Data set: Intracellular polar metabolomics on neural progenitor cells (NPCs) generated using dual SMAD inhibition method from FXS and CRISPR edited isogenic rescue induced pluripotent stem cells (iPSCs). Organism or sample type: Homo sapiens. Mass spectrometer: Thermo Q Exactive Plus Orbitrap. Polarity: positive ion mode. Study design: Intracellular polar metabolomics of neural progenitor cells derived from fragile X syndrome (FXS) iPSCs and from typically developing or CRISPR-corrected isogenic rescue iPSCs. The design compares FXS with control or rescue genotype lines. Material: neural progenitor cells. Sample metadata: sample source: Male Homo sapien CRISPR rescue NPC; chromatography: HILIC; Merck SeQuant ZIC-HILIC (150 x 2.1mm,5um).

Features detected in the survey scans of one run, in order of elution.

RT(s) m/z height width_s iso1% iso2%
137 560.327 7.1e5 11 - -
137 723.433 6.0e5 13 - -
137 730.432 5.1e5 10 - -
137 767.460 5.1e5 16 - -
137 72.377 4.9e5 11 - -
137 72.265 4.5e5 18 - -
137 740.955 3.9e5 10 - -
137 268.116 3.7e5 124 - -
137 566.679 3.4e5 10 - -
137 930.547 2.7e5 9 - -
138 708.423 6.8e5 20 - -
138 576.343 6.5e5 17 - -
138 631.390 5.1e5 18 - -
138 796.478 3.8e5 10 - -
138 781.801 3.6e5 11 105 -
138 282.279 2.6e5 17 - -
140 509.803 6.5e5 6 - -
140 768.470 6.1e5 14 151 -
140 752.785 5.5e5 10 - -
140 693.749 4.8e5 13 101 -
140 569.332 2.8e5 9 - -
141 182.139 7.4e5 9 - -
141 492.969 5.7e5 6 - -
141 737.775 5.4e5 10 103 -
141 723.100 5.3e5 7 - -
141 827.840 4.7e5 9 - -
141 797.820 4.5e5 20 170 -
141 783.814 4.4e5 11 - -
141 695.092 4.0e5 10 - -
141 487.789 3.8e5 7 - -
141 430.264 3.7e5 11 - -
141 811.485 3.6e5 9 - -
141 708.758 3.3e5 10 68 -
141 767.126 3.2e5 11 - -
141 812.494 3.2e5 16 180 -
141 701.409 3.0e5 7 - -
141 679.074 3.0e5 7 - -
143 724.444 6.4e5 9 105 -
143 739.788 5.5e5 16 - -
143 709.768 5.4e5 9 117 -
